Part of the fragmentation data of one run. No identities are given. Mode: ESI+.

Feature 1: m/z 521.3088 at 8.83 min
major (over 10%): [521.3137	97.1044	299.0550	223.0639]
minor (up to 10%): [421.2256	285.0747	410.2663	190.9052	300.0563	312.8229	494.7233	519.3232	154.0854	403.0012	240.0851	466.3021	209.0289	83.0413]

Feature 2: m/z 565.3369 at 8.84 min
major (over 10%): [565.3369	282.2826	310.3092]
minor (up to 10%): [327.3434	448.2957	232.0663	285.1830	137.0585	175.1488	186.9254	125.0222	179.1494	294.0057	311.3090	223.0929	463.7595	127.0821	341.0157]

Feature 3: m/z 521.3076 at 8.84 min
major (over 10%): [521.3132	299.0628	170.0559	207.0328	235.1287]
minor (up to 10%): [121.0181	351.1084	361.8806	294.8699	298.9283	464.2758	442.6945	190.9960	283.0468	203.0359	207.1434	281.0530	167.1050]

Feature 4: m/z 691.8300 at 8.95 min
major (over 10%): [117.0907	81.0298	87.0426	108.0845	166.1261	99.0802	175.1349	137.1089	190.9032	233.1769	195.1504	157.1211	115.0762	291.2178	389.2513	563.3749	447.2867	224.1793]

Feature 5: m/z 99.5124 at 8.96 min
major (over 10%): [97.0097	88.0037	98.0074]
minor (up to 10%): [79.9973	94.9542	89.0026	88.0980	88.0458]

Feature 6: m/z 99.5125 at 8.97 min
major (over 10%): [97.0097	98.0050	88.0032	89.0009]
minor (up to 10%): [93.0023]

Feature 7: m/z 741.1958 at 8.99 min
major (over 10%): [299.0636	262.2533	149.0450	300.0625	239.0967	359.0315	167.0560	281.0530	225.0443	415.0427	117.0902	263.2599	301.0578	503.1111	147.0666	266.9962	544.5103	562.5236]

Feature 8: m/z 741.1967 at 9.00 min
major (over 10%): [299.0642	149.0464	147.0671	429.0926	239.0937	359.0312	225.0435	503.1086	355.0687	167.0559	415.0387	344.9784	281.0532	300.0630	117.0906	262.2543	175.1339	285.0128]

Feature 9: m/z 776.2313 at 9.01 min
major (over 10%): [355.0718	371.1041	223.0624	225.0444	285.0092	299.0636	693.9849	281.0535	266.9974	445.1206	356.0665	429.0903	117.0917	372.0953	359.0248	99.0835	250.9620	541.9587]

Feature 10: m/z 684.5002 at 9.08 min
major (over 10%): [117.0914	175.1338	99.0800	108.0860	87.0434	233.1760	115.0757	137.1074	101.0964	157.1241	166.1292]
minor (up to 10%): [159.1384	118.0992	291.2167	597.9584	251.1887	282.2669	81.0696]

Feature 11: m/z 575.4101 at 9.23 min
major (over 10%): [87.0433	81.0310	117.0911	108.0870	175.1327	99.0803	166.1296	215.1489	575.4083	505.3449	157.1038	115.0715	137.1050	563.3817	195.1528	157.1275	387.2419	573.3973]

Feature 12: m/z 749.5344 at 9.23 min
major (over 10%): [117.0914	108.0866	175.1346	87.0434	81.0323	99.0794	115.0772	233.1728	137.1065	195.1517	166.1283	176.7919	157.1244	215.1459	186.1227	195.8089	621.4161	737.5174]

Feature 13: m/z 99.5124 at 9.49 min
major (over 10%): [97.0102	98.0074	88.0017	79.0019	89.0017	81.0748]

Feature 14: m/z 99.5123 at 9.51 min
major (over 10%): [97.0110	88.0032	78.9984	98.0068	89.0036]

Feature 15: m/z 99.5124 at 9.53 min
major (over 10%): [88.0034	97.0089	98.0078	84.0836	88.9988	93.0304]

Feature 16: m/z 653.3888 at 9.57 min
major (over 10%): [653.3860	337.1043]
minor (up to 10%): [197.0716	170.0943	193.0845	149.0454	99.0820	287.1390	113.0627	137.0695	148.9742	227.0880	335.1848	169.0779	265.2462	373.0478	377.1990	603.4043]

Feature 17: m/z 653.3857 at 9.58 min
major (over 10%): [653.3900]
minor (up to 10%): [337.1028	109.1007	117.0910	183.0673	226.0518	541.2634	505.3540	76.0192	218.1977	239.0670	352.7832	155.0202	179.0660	127.0865	214.0761	616.6395	179.1097]

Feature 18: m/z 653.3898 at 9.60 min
major (over 10%): [653.3854	337.1073]
minor (up to 10%): [338.1113	123.0428	137.0947	123.0801	261.1659	139.0369	363.2687	265.2618	271.1524	127.0426	193.0872	225.0421	184.0721	637.3991	283.2655	306.1731]

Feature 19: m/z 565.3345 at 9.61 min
major (over 10%): [565.3355	282.2778]
minor (up to 10%): [123.0414	281.3083	299.3156	310.3105	383.1843	241.8735	249.8834	411.2321	227.0993	121.0653	135.9265	193.0832	552.6590	93.0714	183.0343	224.1078]

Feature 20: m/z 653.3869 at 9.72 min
major (over 10%): [653.3864]
minor (up to 10%): [167.0596	207.1030	247.2400	337.1043	312.3067	326.8351	149.0419	117.0842	264.2759	338.1047	105.0662	121.1011	149.1210	171.0184	302.1448	650.6662	96.0825]

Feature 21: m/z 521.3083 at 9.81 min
major (over 10%): [521.3096	299.0622	264.2722	223.0622	301.0590]
minor (up to 10%): [281.0504	416.0507	170.0529	282.0547	123.0415	421.0255	326.9749	286.0067	266.9947	247.2063	209.0124	165.1711	220.1548]

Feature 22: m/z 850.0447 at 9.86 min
major (over 10%): [807.9998	809.0040	850.0546]
minor (up to 10%): [675.9813	155.0011	212.9147	246.9258	185.9510	227.9264	810.0128	655.9939	248.9213	97.0640	431.9475	245.9331	319.9345	149.9462	165.9431]

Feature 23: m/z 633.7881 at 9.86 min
major (over 10%): [117.0914	108.0866	175.1337	87.0430	81.0309	99.0803	195.1497	166.1284	215.1438	186.1273	447.2864	563.3817	101.0960	157.1211	233.1790	149.0436	115.0730	389.2552]

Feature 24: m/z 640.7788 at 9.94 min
major (over 10%): [117.0906	467.3050	313.1989	389.2465	81.0304	505.3303	342.2219	186.1234	438.2886	157.1038	215.1506	447.2986	175.1349	273.1880	438.7814	439.3104	99.0809	409.2712]

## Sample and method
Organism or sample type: Homo sapiens
Acquired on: maXis
Preparation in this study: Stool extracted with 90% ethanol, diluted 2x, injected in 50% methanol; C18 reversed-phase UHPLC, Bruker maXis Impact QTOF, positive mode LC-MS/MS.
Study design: Fecal metabolomics of infants, comparing those who responded to rotavirus vaccine with those who did not. Stool extracts were profiled by untargeted LC-MS/MS alongside blanks and pooled QC samples.
Sample: treatment: antibiotic use: Never; extract: 90% ethanol; material: stool; clinical group: rotavirus vaccine non-responder; cesarean delivery: No
Project: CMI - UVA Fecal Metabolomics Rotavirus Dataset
